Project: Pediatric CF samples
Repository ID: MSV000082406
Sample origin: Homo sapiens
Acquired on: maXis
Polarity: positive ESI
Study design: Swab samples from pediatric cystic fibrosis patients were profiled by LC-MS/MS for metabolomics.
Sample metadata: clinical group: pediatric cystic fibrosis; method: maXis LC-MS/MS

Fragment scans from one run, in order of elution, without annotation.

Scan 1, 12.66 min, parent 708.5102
109.063 41
149.096 50
151.114 49
153.099 54
177.170 53
183.104 45
185.132 43
191.106 46
203.143 39
252.141 39
255.233 46
283.260 74
297.166 60
311.295 85
337.113 48
365.133 999
366.137 176
367.140 87
385.241 41
439.314 50
495.262 397
496.270 138
497.264 48
551.329 959
552.327 269
553.346 70
554.368 54
607.393 638
608.390 232
609.401 82
639.500 111
663.455 809
664.458 397
705.570 198
706.563 155
706.646 52

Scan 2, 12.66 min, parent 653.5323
109.067 17
123.120 15
125.059 17
149.056 18
151.115 30
153.090 30
173.128 17
177.130 17
195.098 40
195.126 18
209.121 16
217.166 27
233.157 19
239.145 19
255.230 45
256.239 28
278.181 31
295.195 23
307.200 17
307.271 31
317.173 54
337.103 979
337.227 19
338.110 97
339.109 21
343.219 21
371.258 56
373.231 18
379.868 16
389.260 16
492.374 17
563.368 19
650.496 21
651.260 19
651.552 414
653.532 999

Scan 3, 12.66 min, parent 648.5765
103.079 19
117.092 20
133.109 23
177.112 24
183.207 18
195.119 19
201.161 21
215.185 22
217.157 28
241.102 19
251.121 20
255.168 23
255.232 999
256.237 114
264.088 26
283.262 327
284.268 33
285.268 27
297.277 73
298.276 51
307.188 50
308.188 23
309.275 40
311.295 69
312.294 37
319.187 103
320.187 33
330.213 25
337.104 742
338.112 77
349.221 19
367.225 26
554.364 23
564.386 19
628.074 33
645.501 26

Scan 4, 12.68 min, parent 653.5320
81.054 18
123.113 21
191.176 18
195.105 47
205.149 23
213.102 20
213.170 18
216.916 17
241.157 21
255.231 22
256.234 69
259.164 26
260.187 19
278.177 29
283.261 38
286.189 17
307.259 37
311.146 18
311.288 23
317.172 73
337.103 999
337.218 41
338.105 318
339.111 64
342.243 21
343.227 18
365.134 25
371.247 17
372.261 31
395.310 23
447.287 23
650.509 21
650.654 18
651.554 390
651.963 45
653.533 886

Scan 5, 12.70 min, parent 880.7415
116.069 84
117.093 219
151.114 89
161.130 80
165.127 81
175.134 124
217.104 107
218.107 123
226.948 138
233.180 129
234.184 111
269.256 80
290.183 117
292.206 84
305.868 80
311.294 999
312.299 317
331.209 93
344.890 85
365.138 82
437.318 97
447.293 89
505.335 119
526.344 117
621.406 87
622.416 87
641.425 87
677.443 83
679.452 104
737.493 114
796.538 105
876.716 100
877.644 102
877.718 153
878.670 114
880.737 273

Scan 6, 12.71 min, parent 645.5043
125.095 56
149.130 36
187.112 40
212.136 37
217.185 39
249.105 54
251.126 110
255.229 999
256.232 77
262.260 52
268.163 40
283.262 347
283.314 62
284.267 136
297.279 193
298.282 67
300.210 39
301.090 50
301.175 51
302.127 50
303.187 87
305.165 36
307.185 118
311.287 171
311.387 47
312.301 131
319.188 509
335.289 39
337.098 38
345.234 46
382.384 37
389.254 56
393.292 54
577.449 41
643.416 68
643.532 44

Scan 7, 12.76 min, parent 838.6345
83.086 67
91.056 85
109.069 63
113.129 62
117.092 172
119.087 53
176.141 60
186.128 64
189.163 52
226.955 79
233.174 151
234.204 58
251.167 106
269.243 56
302.216 60
311.293 833
312.300 92
349.260 56
362.925 92
379.258 60
389.248 60
395.274 74
400.366 50
430.917 83
447.288 101
467.309 120
550.434 59
563.359 60
581.412 57
583.898 54
631.465 55
679.457 63
835.595 98
836.610 71
836.729 130
838.644 999

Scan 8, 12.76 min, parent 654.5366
105.072 23
149.094 22
151.106 23
152.116 30
153.090 27
179.062 22
195.098 59
209.155 24
256.241 47
258.184 30
277.177 48
283.264 78
295.187 36
307.203 45
307.260 36
308.203 23
309.278 83
317.171 87
337.022 27
337.102 999
337.190 29
338.107 375
339.110 98
341.364 22
343.233 24
368.219 27
369.250 56
372.260 41
398.297 30
448.303 24
591.479 23
592.478 52
632.980 24
651.552 334
652.556 298
654.536 212

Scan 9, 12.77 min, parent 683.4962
115.076 311
117.090 327
137.105 145
157.121 249
175.133 958
197.113 218
233.172 474
244.165 143
291.214 147
337.101 388
338.102 253
365.134 382
366.139 357
367.138 220
380.242 176
387.242 225
389.244 287
389.275 195
408.256 155
447.296 322
503.323 193
505.332 289
551.325 463
563.370 191
564.389 157
607.388 728
608.396 330
621.411 278
663.453 999
664.453 767
664.623 147
665.459 195
666.639 195
679.454 298
680.550 155
681.542 428

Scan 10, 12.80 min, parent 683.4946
99.082 139
117.092 229
157.120 240
175.132 513
186.121 205
195.145 116
215.143 217
233.173 561
234.178 122
244.165 132
273.188 123
291.217 287
302.205 170
337.107 208
338.112 196
349.259 198
365.136 430
366.139 578
367.144 207
389.251 231
409.268 143
438.286 119
447.288 304
448.294 143
505.335 289
506.335 187
551.335 122
563.378 192
607.390 464
608.393 200
609.407 117
621.430 302
663.454 999
664.459 604
679.458 353
681.547 407

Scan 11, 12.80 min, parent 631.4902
95.052 83
110.104 63
121.099 100
135.114 100
158.962 135
174.125 64
201.123 73
202.113 79
217.121 82
236.128 76
259.155 66
281.244 133
283.261 999
284.259 94
291.150 57
301.168 72
303.171 63
306.167 62
309.280 102
310.278 81
316.166 91
317.172 79
319.188 827
320.186 253
322.995 84
331.223 66
345.241 316
347.223 59
355.063 66
358.225 67
396.372 80
427.352 60
471.380 79
628.491 58
629.488 130
631.490 201

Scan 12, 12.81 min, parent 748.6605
89.061 92
109.088 83
115.072 153
149.133 95
155.113 83
167.108 181
169.104 156
209.117 99
215.005 120
215.141 158
226.952 191
227.194 101
239.152 84
241.150 88
255.148 85
269.248 116
279.273 85
283.266 179
287.170 101
307.260 153
311.294 999
312.295 144
329.244 104
341.965 82
369.309 84
391.284 97
395.364 90
415.316 92
462.344 84
481.326 97
495.346 118
583.904 84
608.459 97
745.451 90
745.545 87
746.622 123

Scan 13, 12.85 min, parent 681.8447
108.087 46
117.094 132
137.106 44
175.132 151
186.123 49
206.137 51
215.160 36
233.176 142
243.154 46
244.165 59
251.184 34
291.219 68
302.202 32
337.103 677
338.110 141
349.250 34
365.135 999
366.140 293
367.137 38
389.252 199
409.257 42
438.285 59
447.287 149
467.312 88
505.331 133
561.352 47
563.373 85
564.382 56
607.394 215
608.395 88
621.414 94
663.455 248
664.455 131
677.460 35
679.460 110
679.545 105

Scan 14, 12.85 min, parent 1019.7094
101.097 78
115.083 114
117.093 79
157.124 85
159.140 102
175.131 147
176.138 137
186.128 233
215.140 112
219.184 71
233.176 128
244.164 144
251.193 92
282.687 94
389.766 71
466.384 74
505.336 88
563.367 205
563.886 73
655.461 73
674.491 96
679.459 110
681.475 80
737.504 90
795.544 95
796.540 89
882.646 96
911.618 121
970.690 77
1015.747 145
1016.234 345
1016.732 999
1017.236 554
1017.711 236
1017.765 299
1019.721 621

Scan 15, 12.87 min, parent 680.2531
115.073 38
117.089 59
157.121 19
175.132 51
186.125 21
217.157 20
233.173 51
282.275 22
291.217 25
331.209 38
337.102 375
338.107 37
339.113 20
339.189 19
365.133 999
366.138 128
367.136 49
367.228 19
369.241 21
371.239 22
387.255 20
389.251 61
397.263 22
447.287 74
495.266 94
496.262 25
497.273 22
505.332 83
551.328 70
552.323 49
563.376 85
607.383 99
608.393 24
621.419 66
622.418 33
664.463 30

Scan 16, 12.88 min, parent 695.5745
89.058 81
93.068 57
137.091 65
147.124 97
151.074 64
175.147 61
176.938 54
201.160 105
207.132 51
208.133 50
211.129 66
216.928 77
230.144 53
255.228 143
256.233 92
276.229 56
283.267 74
290.946 61
311.277 52
322.193 52
385.233 248
387.250 86
408.257 60
411.285 146
414.268 70
415.282 63
416.272 75
437.302 69
485.367 87
493.330 56
550.490 70
623.486 59
680.706 74
693.540 79
693.603 232
695.571 999

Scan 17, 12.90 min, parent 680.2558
87.046 22
117.091 160
157.125 56
171.114 21
175.132 92
215.146 31
227.160 26
233.174 76
234.179 18
311.180 19
313.200 22
337.103 481
338.104 41
365.134 999
366.138 204
367.140 33
367.227 25
371.237 33
389.251 48
439.202 21
447.289 75
495.261 74
495.326 18
505.332 120
506.341 33
542.396 22
551.332 68
552.325 86
563.377 105
607.397 85
608.393 30
621.416 56
663.448 28
677.442 19
677.552 32
678.564 23

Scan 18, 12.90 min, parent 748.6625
113.133 44
121.101 43
133.083 47
143.104 42
146.104 41
149.134 43
176.116 45
183.098 44
195.100 84
203.143 74
207.139 43
217.162 59
219.209 53
255.233 53
269.246 64
271.217 45
283.266 140
284.279 46
307.263 114
308.276 46
310.249 41
311.293 999
312.298 132
337.109 57
352.373 46
353.158 41
353.229 43
363.239 51
365.125 44
596.867 52
677.390 51
745.513 42
745.596 53
746.525 42
746.587 75
746.859 43

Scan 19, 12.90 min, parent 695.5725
107.086 108
137.084 88
149.024 94
149.090 88
149.129 98
161.130 107
162.999 87
191.113 95
196.104 88
233.073 135
255.230 276
256.233 127
262.260 82
281.248 88
283.259 88
317.142 107
325.201 84
344.289 84
351.173 114
385.234 416
387.256 88
396.300 100
408.260 117
411.281 405
412.276 184
413.295 83
429.290 95
441.305 139
446.958 85
554.872 80
558.460 87
627.429 80
629.948 108
693.494 90
693.570 184
695.574 999

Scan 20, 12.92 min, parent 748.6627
123.121 76
125.092 53
126.100 49
147.117 49
158.100 54
166.126 50
169.136 49
171.120 51
175.115 83
185.132 59
201.167 56
205.050 73
205.123 64
211.137 61
216.188 64
226.951 60
233.077 50
239.179 53
247.170 71
283.260 93
297.278 54
307.265 183
311.293 999
312.299 278
351.214 81
359.182 49
365.134 62
409.278 63
445.262 50
448.367 50
463.328 49
495.352 52
745.563 241
745.613 68
746.563 98
746.609 61

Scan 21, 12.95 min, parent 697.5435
93.067 112
163.996 88
181.104 86
185.134 68
211.154 90
213.159 108
217.119 100
241.195 76
245.188 87
248.239 80
269.004 68
277.210 68
307.261 242
308.261 122
331.224 75
359.033 90
359.217 78
380.745 94
385.233 999
387.244 148
411.300 128
413.264 79
413.310 125
415.262 67
421.263 69
627.518 79
628.424 78
631.506 92
675.971 94
694.527 86
694.591 104
694.643 73
694.966 68
695.575 389
695.880 68
697.536 754

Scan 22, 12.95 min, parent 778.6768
85.108 74
109.098 157
123.078 83
159.112 73
173.141 74
215.179 74
225.166 116
227.166 73
235.142 82
243.205 74
263.994 69
265.253 119
279.157 74
283.230 90
283.262 999
284.263 93
285.226 77
297.272 85
311.293 130
313.270 79
339.286 260
357.093 77
396.368 72
397.374 96
424.337 76
463.350 99
495.313 97
497.306 140
498.317 91
501.325 77
521.346 102
522.331 67
641.472 107
687.122 90
775.562 169
776.600 165

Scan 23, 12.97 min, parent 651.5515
117.093 13
119.083 15
151.117 21
165.091 12
167.108 12
177.169 14
178.094 12
183.101 22
195.098 37
209.149 14
227.175 12
244.220 12
255.230 148
256.238 20
266.193 12
284.263 12
298.281 15
311.294 34
337.103 999
337.157 12
338.107 258
339.110 70
365.133 29
365.841 13
367.223 22
368.211 17
369.242 20
370.244 12
379.253 20
393.272 12
399.284 11
531.696 14
648.547 12
649.520 21
649.596 19
651.553 295

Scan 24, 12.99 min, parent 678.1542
108.085 17
113.138 17
115.074 27
117.091 98
157.116 17
175.129 62
193.122 20
215.148 24
233.175 115
251.186 29
283.264 46
291.214 68
292.220 20
337.103 330
338.107 56
338.156 16
363.266 21
365.135 999
366.142 143
367.138 29
367.271 17
389.248 31
395.250 22
397.272 21
407.303 21
425.311 20
438.287 24
447.289 27
484.348 23
505.334 32
541.433 17
558.419 21
563.374 55
663.459 32
675.523 41
676.547 30

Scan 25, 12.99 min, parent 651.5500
99.044 21
110.070 12
120.085 13
121.064 14
125.098 14
137.095 16
147.116 12
151.112 10
162.134 11
179.140 11
195.101 25
228.148 11
231.177 11
239.155 14
255.128 12
255.230 89
256.231 26
267.131 13
285.937 12
312.913 14
315.178 13
333.359 11
337.104 999
338.109 241
339.110 55
369.249 12
378.824 10
393.283 26
394.280 12
397.269 11
447.304 11
452.409 12
499.422 13
507.352 10
649.541 26
651.551 210

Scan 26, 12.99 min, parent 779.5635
125.058 77
127.082 77
133.080 73
147.123 69
157.104 51
177.113 70
179.141 58
205.115 51
207.179 56
228.143 60
233.115 52
249.144 52
261.251 57
283.260 141
297.289 66
311.287 139
312.291 56
316.295 61
327.272 58
337.108 62
389.253 53
441.272 56
445.287 52
498.307 57
498.362 59
511.994 128
523.338 89
625.899 61
641.434 59
641.529 62
642.455 86
731.421 69
748.512 51
776.583 60
777.599 68
779.560 999

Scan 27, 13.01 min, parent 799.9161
108.085 122
117.093 243
127.072 112
157.103 227
175.136 487
186.128 118
204.090 127
233.170 316
244.166 133
273.187 128
291.219 153
339.288 289
340.291 165
343.249 154
407.301 114
409.263 143
447.293 188
465.336 193
496.330 192
505.342 142
525.367 120
534.905 111
553.352 159
555.364 113
563.375 146
564.379 135
603.528 122
621.414 162
640.767 115
679.452 162
719.498 112
737.507 183
796.563 146
796.617 184
797.589 383
797.645 999

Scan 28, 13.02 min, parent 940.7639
117.089 135
131.067 71
133.084 92
155.099 59
158.975 88
169.089 55
182.961 75
183.138 61
215.196 65
217.182 66
221.118 63
226.942 59
271.242 58
283.174 63
283.261 999
284.267 170
285.186 63
287.216 59
327.197 74
335.223 64
347.292 55
365.218 69
434.926 54
459.352 60
467.381 60
475.302 63
516.452 60
582.450 55
613.443 57
692.118 80
805.581 88
806.576 67
936.721 80
937.683 72
938.760 70
940.768 775

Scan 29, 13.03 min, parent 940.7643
111.116 63
116.056 46
131.071 47
149.131 50
152.150 47
185.145 51
221.088 46
239.129 46
248.207 49
271.256 69
275.312 65
277.180 65
281.244 51
283.259 999
284.261 125
309.168 49
315.271 62
317.165 55
338.117 47
389.261 70
391.300 46
413.384 59
415.348 89
493.011 49
553.392 50
597.486 48
663.542 50
728.562 47
805.572 77
805.643 56
806.589 47
806.632 55
936.765 51
937.669 130
938.712 73
940.766 430

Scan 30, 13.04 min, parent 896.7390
100.116 54
124.091 52
125.108 56
133.087 72
142.107 54
167.076 52
173.118 108
221.140 76
224.174 80
239.237 67
265.195 54
271.266 74
283.263 999
284.267 222
315.302 55
343.242 60
395.367 82
399.213 62
415.234 56
439.239 67
439.313 81
443.264 54
443.347 80
444.343 56
548.380 61
553.355 81
564.385 67
630.436 56
679.526 65
682.547 52
785.195 67
892.725 61
893.697 137
894.634 74
894.699 108
896.735 389
